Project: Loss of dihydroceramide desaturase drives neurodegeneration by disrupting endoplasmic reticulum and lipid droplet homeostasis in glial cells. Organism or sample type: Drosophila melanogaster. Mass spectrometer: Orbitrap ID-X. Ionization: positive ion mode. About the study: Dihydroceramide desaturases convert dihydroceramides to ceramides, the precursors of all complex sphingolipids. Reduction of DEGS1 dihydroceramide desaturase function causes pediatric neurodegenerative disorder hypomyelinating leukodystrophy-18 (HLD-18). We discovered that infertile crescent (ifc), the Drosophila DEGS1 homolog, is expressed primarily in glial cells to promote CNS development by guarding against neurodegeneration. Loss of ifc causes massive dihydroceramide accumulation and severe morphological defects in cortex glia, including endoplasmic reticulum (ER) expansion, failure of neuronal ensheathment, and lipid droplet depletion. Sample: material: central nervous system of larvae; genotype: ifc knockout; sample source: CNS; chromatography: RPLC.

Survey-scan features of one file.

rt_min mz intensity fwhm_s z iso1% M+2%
16.97 812.615 9.7e4 5 1 72 -
16.97 793.634 7.4e4 4 - - -
16.97 282.279 5.3e4 7 - - -
16.97 896.506 5.0e4 4 - - -
16.98 1456.043 2.2e5 4 1 40 -
16.98 1468.034 9.5e4 6 1 133 -
16.98 784.585 8.9e4 7 - - -
16.98 756.552 6.4e4 11 - - -
16.98 760.463 5.6e4 14 - - -
16.98 791.626 3.0e5 7 - - -
16.98 1107.266 1.1e5 4 2 182 -
16.98 865.650 8.1e4 6 - - -
16.98 1476.023 7.4e4 6 - - -
16.98 308.295 6.9e4 6 - - -
16.98 532.411 4.4e4 9 - - -
16.99 833.673 1.6e5 5 1 48 -
16.99 1437.571 1.5e5 4 - - -
16.99 520.436 7.5e4 8 - - -
16.99 1478.525 6.1e4 3 - - -
16.99 787.515 4.7e4 5 - - -
16.99 531.351 4.6e4 7 - - -
17.00 1096.275 2.3e5 6 2 158 -
17.00 676.528 6.1e4 3 - - -
17.00 432.280 4.7e4 17 - - -
17.00 980.593 4.6e4 4 - - -
17.00 762.574 3.6e5 7 - - -
17.00 738.013 2.2e5 5 - - -
17.00 1466.032 8.3e4 7 - - -
17.00 764.508 7.7e4 5 - - -
17.00 758.497 5.7e4 4 - - -
17.00 734.570 5.3e4 4 - - -
17.01 777.612 8.6e4 6 - - -
17.01 403.233 5.7e4 4 - - -
17.02 1478.025 8.9e4 6 1 38 -
17.02 773.588 5.1e4 6 - - -
17.02 824.472 1.6e5 10 - - -
17.02 702.492 8.1e4 4 2 78 -
17.02 548.467 6.3e4 14 - - -
17.02 792.461 5.8e4 3 - - -
17.02 1450.075 5.3e4 3 - - -
17.03 1471.050 6.1e4 4 1 122 -
17.03 515.366 5.3e4 2 - - -
17.03 716.522 4.8e4 8 - - -
17.03 1460.562 8.5e4 4 - - -
17.03 1110.282 6.6e4 3 - - -
17.03 810.589 5.3e4 2 - - -
17.04 1482.038 1.2e5 3 - - -
17.04 778.476 8.3e4 5 - - -
17.04 847.479 6.9e4 3 1 65 -
17.04 257.074 4.7e4 4 - - -
17.04 1491.029 4.4e4 3 - - -
17.04 1479.539 4.4e4 3 - - -
17.05 526.519 8.5e4 5 1 38 -
17.05 772.585 8.5e4 11 - - -
17.05 1471.559 8.2e4 3 2 91 -
17.05 938.465 7.3e4 3 1 50 -
17.05 1468.542 6.2e4 5 - - -
17.05 1120.775 5.7e4 2 - - -
17.05 760.463 5.0e4 4 - - -
17.05 700.427 4.6e4 6 - - -
17.05 692.582 9.8e4 4 - - -
17.05 825.498 7.1e4 3 1 59 -
17.05 1109.785 6.3e4 2 - - -
17.05 1449.575 5.3e4 3 - - -
17.05 461.273 4.3e4 7 - - -
17.06 744.585 2.1e5 2 - - -
17.06 1495.558 5.9e4 3 2 108 -
17.06 1484.565 7.7e4 3 - - -
17.06 1473.573 5.8e4 2 - - -
17.06 1172.801 4.6e4 4 - - -
17.06 1200.832 4.3e4 4 - - -
17.07 603.419 4.9e4 3 - - -
17.07 1122.291 4.5e4 1 1 95 -
17.08 664.551 1.8e5 5 1 46 -
17.08 816.574 1.0e5 8 - - -
17.08 572.394 6.2e4 22 - - -
17.08 397.383 4.4e4 5 - - -
17.08 734.629 5.3e4 4 - - -
17.08 1498.577 5.1e4 3 - - -
17.08 958.465 4.5e4 3 - - -
17.09 1487.583 5.4e4 4 - - -
17.09 764.530 4.6e4 1 - - -
17.10 749.567 4.8e4 2 - - -
17.10 817.642 2.9e5 7 1 47 -
17.10 531.408 1.3e5 18 - - -
17.10 1070.770 9.2e4 7 - - -
17.10 1497.071 7.8e4 3 2 114 -
17.10 576.465 6.7e4 8 - - -
17.10 731.541 6.6e4 5 - - -
17.10 1475.592 6.3e4 3 2 99 -
17.10 541.538 5.6e4 4 - - -
17.10 1474.076 4.7e4 5 - - -
17.10 485.290 4.6e4 14 - - -
17.10 817.577 4.6e4 5 - - -
17.11 920.517 2.8e5 8 1 47 22
17.11 538.162 9.2e4 5 - - -
17.11 745.505 9.2e4 3 - - -
17.11 706.539 8.7e4 3 - - -
17.11 1099.804 6.3e4 6 - - -
17.11 1137.300 6.1e4 3 - - -
